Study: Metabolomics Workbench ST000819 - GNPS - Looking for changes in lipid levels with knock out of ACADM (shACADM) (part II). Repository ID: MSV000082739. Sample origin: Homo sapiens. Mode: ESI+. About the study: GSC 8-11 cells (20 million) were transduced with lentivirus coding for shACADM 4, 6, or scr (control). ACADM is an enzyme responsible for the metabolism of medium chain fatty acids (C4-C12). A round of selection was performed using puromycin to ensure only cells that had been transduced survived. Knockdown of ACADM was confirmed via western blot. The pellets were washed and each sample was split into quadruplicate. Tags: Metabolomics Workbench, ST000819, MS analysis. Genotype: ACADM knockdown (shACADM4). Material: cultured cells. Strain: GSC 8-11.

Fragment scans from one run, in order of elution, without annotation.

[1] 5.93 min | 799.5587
- +++ (above 20% of base peak): 782.529, 583.506, 799.555, 542.285, 102.056, 324.289
- ++ (5-20%): 361.271, 496.302, 279.268

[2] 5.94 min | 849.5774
- +++ (above 20% of base peak): 732.551, 832.543, 633.520
- ++ (5-20%): 566.286, 734.558, 184.073, 350.306, 102.056, 385.273, 733.552, 222.013
- + (below 5%): 606.544, 522.314, 651.537

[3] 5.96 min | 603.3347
- +++ (above 20% of base peak): 387.288, 586.310
- ++ (5-20%): 603.335, 568.302
- + (below 5%): 102.057

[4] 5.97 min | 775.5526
- +++ (above 20% of base peak): 758.531, 559.505, 775.556, 603.531, 102.056
- ++ (5-20%): 518.285, 492.269, 324.291, 494.283, 350.304, 522.316
- + (below 5%): 496.292, 717.574, 311.255

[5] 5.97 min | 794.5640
- +++ (above 20% of base peak): 794.566, 578.521
- ++ (5-20%): 184.073, 605.539, 777.547
- + (below 5%): 577.513, 604.537, 736.564, 603.530, 707.537

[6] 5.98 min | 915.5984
- +++ (above 20% of base peak): 655.558, 915.597
- ++ (5-20%): 730.584, 898.580, 732.546
- + (below 5%): 654.541, 857.577, 653.547, 755.520, 638.559, 654.568

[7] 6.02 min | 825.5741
- +++ (above 20% of base peak): 808.545, 609.523, 825.573, 542.286
- ++ (5-20%): 102.057, 350.306, 568.302, 361.273
- + (below 5%): 324.290, 522.320, 387.288

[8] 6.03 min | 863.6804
- +++ (above 20% of base peak): 732.550, 863.677, 678.553
- ++ (5-20%): 184.073, 603.536
- + (below 5%): 577.521, 677.551

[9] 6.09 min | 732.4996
- +++ (above 20% of base peak): 184.072
- ++ (5-20%): 730.206, 125.000, 184.961, 496.338, 185.167, 184.855
- + (below 5%): 86.098, 476.313, 549.485, 478.327, 185.067, 166.062

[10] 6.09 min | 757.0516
- +++ (above 20% of base peak): 757.046, 732.552, 754.535, 184.072, 755.535, 733.550
- ++ (5-20%): 721.477, 571.472, 572.461, 697.437, 597.489, 476.299, 722.471, 146.986

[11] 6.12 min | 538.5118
- +++ (above 20% of base peak): 520.508, 264.268, 538.511
- ++ (5-20%): 502.495, 282.276, 252.270
- + (below 5%): 256.261, 339.284

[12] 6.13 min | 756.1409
- +++ (above 20% of base peak): 184.072, 754.536
- ++ (5-20%): 732.560, 735.548, 734.546, 732.534, 733.549, 597.475, 734.577, 697.451, 549.472, 572.465, 186.083, 185.071

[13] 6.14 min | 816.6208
- +++ (above 20% of base peak): 758.565
- ++ (5-20%): 184.073, 631.554

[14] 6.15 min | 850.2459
- +++ (above 20% of base peak): 850.244, 651.532, 355.070, 665.550, 371.100
- ++ (5-20%): 815.210, 341.016, 445.120, 429.088, 281.051, 503.104, 266.999, 223.064
- + (below 5%): 815.242

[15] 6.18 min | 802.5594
- +++ (above 20% of base peak): 603.532, 802.565, 617.548
- ++ (5-20%): 785.546, 586.524
- + (below 5%): 184.072, 758.568, 102.055, 661.524

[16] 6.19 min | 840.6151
- +++ (above 20% of base peak): 655.556, 782.565
- ++ (5-20%): 654.550, 699.529, 184.073, 653.550
- + (below 5%): 624.542, 823.563

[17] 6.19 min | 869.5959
- +++ (above 20% of base peak): 653.547
- ++ (5-20%): 869.593, 852.568, 782.568, 811.593

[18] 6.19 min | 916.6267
- +++ (above 20% of base peak): 639.567, 899.603, 858.601, 758.561
- ++ (5-20%): 656.565, 856.539, 731.574, 785.590, 655.578, 184.075, 578.518, 732.559, 856.499
- + (below 5%): 899.552

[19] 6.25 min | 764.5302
- +++ (above 20% of base peak): 579.531, 764.532, 623.501
- + (below 5%): 340.286

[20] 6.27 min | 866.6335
- +++ (above 20% of base peak): 808.581
- ++ (5-20%): 681.569, 184.073, 606.551
- + (below 5%): 589.551, 680.566

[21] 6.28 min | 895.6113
- +++ (above 20% of base peak): 679.562, 808.580, 895.613
- ++ (5-20%): 878.587, 837.607, 618.551
- + (below 5%): 184.074

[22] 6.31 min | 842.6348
- +++ (above 20% of base peak): 784.580, 842.626
- ++ (5-20%): 184.073
- + (below 5%): 657.570

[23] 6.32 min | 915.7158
- +++ (above 20% of base peak): 655.562, 784.580, 915.708
- + (below 5%): 184.074, 730.578

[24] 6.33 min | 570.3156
- +++ (above 20% of base peak): 570.319, 102.055
- ++ (5-20%): 478.535
- + (below 5%): 469.264

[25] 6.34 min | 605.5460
- +++ (above 20% of base peak): 605.549, 389.304
- ++ (5-20%): 588.327
- + (below 5%): 570.319, 102.056, 265.252

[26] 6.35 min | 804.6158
- +++ (above 20% of base peak): 804.607, 746.567
- ++ (5-20%): 184.073, 588.538, 787.568
- + (below 5%): 521.304, 520.304, 663.531, 102.056, 587.533

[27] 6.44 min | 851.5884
- +++ (above 20% of base peak): 734.565, 851.583, 793.589, 834.558, 635.537
- ++ (5-20%): 736.576, 184.073, 566.288, 352.321, 102.054, 652.530
- + (below 5%): 792.583, 385.269, 735.583

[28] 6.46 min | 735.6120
- +++ (above 20% of base peak): 184.073, 185.076
- ++ (5-20%): 733.216, 125.001
- + (below 5%): 497.341, 86.099, 184.962, 496.339, 479.332, 552.505

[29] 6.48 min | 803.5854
- +++ (above 20% of base peak): 786.560, 587.537, 803.585
- ++ (5-20%): 102.056, 520.306, 546.316, 745.585, 518.287, 324.287
- + (below 5%): 350.307, 339.291, 352.323, 496.306, 651.530

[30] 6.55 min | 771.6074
- +++ (above 20% of base peak): 760.583, 184.073
- ++ (5-20%): 723.489, 599.500, 761.587
- + (below 5%): 630.539, 577.516, 185.076

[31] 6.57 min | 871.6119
- +++ (above 20% of base peak): 655.564
- ++ (5-20%): 854.588, 871.614

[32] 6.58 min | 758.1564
- +++ (above 20% of base peak): 184.073
- ++ (5-20%): 185.075, 86.098
- + (below 5%): 756.584

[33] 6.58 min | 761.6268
- +++ (above 20% of base peak): 184.072, 185.075, 759.145
- ++ (5-20%): 125.000, 184.857, 184.961
- + (below 5%): 86.098, 497.341, 578.519, 496.339

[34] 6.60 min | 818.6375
- +++ (above 20% of base peak): 760.582, 184.073, 677.548
- ++ (5-20%): 633.570

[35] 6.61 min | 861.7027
- +++ (above 20% of base peak): 760.581
- ++ (5-20%): 184.072, 761.584
- + (below 5%): 762.592, 363.284, 812.570, 391.321

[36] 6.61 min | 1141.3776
- +++ (above 20% of base peak): 760.580, 761.585, 762.587
- ++ (5-20%): 184.073

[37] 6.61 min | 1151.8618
- +++ (above 20% of base peak): 782.562, 760.578, 1151.854, 761.579, 783.562
- ++ (5-20%): 184.073, 723.487
- + (below 5%): 599.493, 748.574, 724.485, 784.565

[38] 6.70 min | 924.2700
- +++ (above 20% of base peak): 924.263, 355.071, 371.103
- ++ (5-20%): 429.086, 445.116, 341.019, 889.213, 281.050, 836.616
- + (below 5%): 503.112, 889.248, 223.064, 519.140, 708.597

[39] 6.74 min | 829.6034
- +++ (above 20% of base peak): 771.605, 812.573, 829.603, 613.548
- ++ (5-20%): 572.331, 544.304, 644.569, 102.055, 184.073, 352.322, 363.285, 643.567, 324.293
- + (below 5%): 391.318

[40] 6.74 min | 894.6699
- +++ (above 20% of base peak): 836.614, 894.659, 617.584
- ++ (5-20%): 811.602, 184.073, 877.617, 709.599

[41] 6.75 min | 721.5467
- +++ (above 20% of base peak): 580.526, 578.518
- ++ (5-20%): 579.522, 184.072
- + (below 5%): 185.075

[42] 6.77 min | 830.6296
- +++ (above 20% of base peak): 830.621, 631.564, 645.578
- ++ (5-20%): 772.607, 483.365, 813.584, 614.556, 184.072
- + (below 5%): 415.231, 653.458, 227.127, 399.235, 102.056, 689.544

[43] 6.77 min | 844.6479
- +++ (above 20% of base peak): 786.596
- ++ (5-20%): 659.584, 184.072
- + (below 5%): 703.565, 658.580

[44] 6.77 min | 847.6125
- +++ (above 20% of base peak): 631.564
- ++ (5-20%): 830.587, 789.608, 760.585, 184.072
- + (below 5%): 788.614

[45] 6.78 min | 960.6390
- +++ (above 20% of base peak): 683.593, 960.646
- ++ (5-20%): 943.626, 943.594
- + (below 5%): 786.597, 787.609

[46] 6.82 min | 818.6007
- +++ (above 20% of base peak): 677.546, 760.581
- ++ (5-20%): 184.071, 633.572
- + (below 5%): 759.523

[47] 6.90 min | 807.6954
- +++ (above 20% of base peak): 591.568, 720.585, 790.587
- ++ (5-20%): 749.611, 184.073, 666.552
- + (below 5%): 522.307, 521.302, 590.557, 102.056, 589.556, 748.605, 520.303

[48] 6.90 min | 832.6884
- +++ (above 20% of base peak): 774.597
- ++ (5-20%): 184.073, 745.589, 815.594, 616.570

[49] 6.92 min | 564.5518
- +++ (above 20% of base peak): 546.522, 262.252
- ++ (5-20%): 528.510, 280.262, 264.269, 250.252
- + (below 5%): 516.511

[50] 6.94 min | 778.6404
- +++ (above 20% of base peak): 720.586, 637.552
- ++ (5-20%): 184.073, 388.291, 389.295
- + (below 5%): 391.276, 387.286, 392.282, 390.275, 677.521, 414.307

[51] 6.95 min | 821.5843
- +++ (above 20% of base peak): 680.567, 184.073
- ++ (5-20%): 185.076, 812.611, 813.620, 679.561

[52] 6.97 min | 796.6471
- +++ (above 20% of base peak): 655.554, 184.073
- ++ (5-20%): 654.552, 653.547, 607.563
- + (below 5%): 794.058

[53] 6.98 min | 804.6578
- +++ (above 20% of base peak): 746.600
- ++ (5-20%): 804.651, 184.072

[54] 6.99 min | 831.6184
- +++ (above 20% of base peak): 773.617, 831.623, 814.590, 615.569, 744.572
- ++ (5-20%): 546.313, 184.072, 574.346, 102.055, 646.580, 772.618, 352.318, 603.537
- + (below 5%): 324.288

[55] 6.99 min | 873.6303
- +++ (above 20% of base peak): 657.579, 815.622
- ++ (5-20%): 856.604, 184.073
- + (below 5%): 814.613, 772.617, 786.586

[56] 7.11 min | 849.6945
- +++ (above 20% of base peak): 762.596, 633.577, 791.619, 184.072
- ++ (5-20%): 832.602
- + (below 5%): 790.617, 185.076

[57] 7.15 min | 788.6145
- +++ (above 20% of base peak): 788.606, 184.071
- ++ (5-20%): 786.086
- + (below 5%): 124.999, 524.367, 185.065, 184.854, 185.167, 184.960, 86.097, 504.340, 605.545, 506.356

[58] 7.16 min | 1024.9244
- +++ (above 20% of base peak): 534.520, 552.531
- ++ (5-20%): 788.606, 516.510, 264.264, 1024.924
- + (below 5%): 838.604

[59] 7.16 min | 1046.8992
- +++ (above 20% of base peak): 574.511, 810.604, 788.616, 1046.884, 789.623, 810.575, 788.586
- ++ (5-20%): 860.608, 790.622, 814.594, 752.526, 860.567, 184.067
- + (below 5%): 789.591

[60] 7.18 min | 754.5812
- +++ (above 20% of base peak): 613.548, 362.276, 363.279, 393.295, 361.273, 392.291, 394.297
- ++ (5-20%): 736.553, 485.284, 612.540, 486.287
- + (below 5%): 611.537, 203.179, 308.303
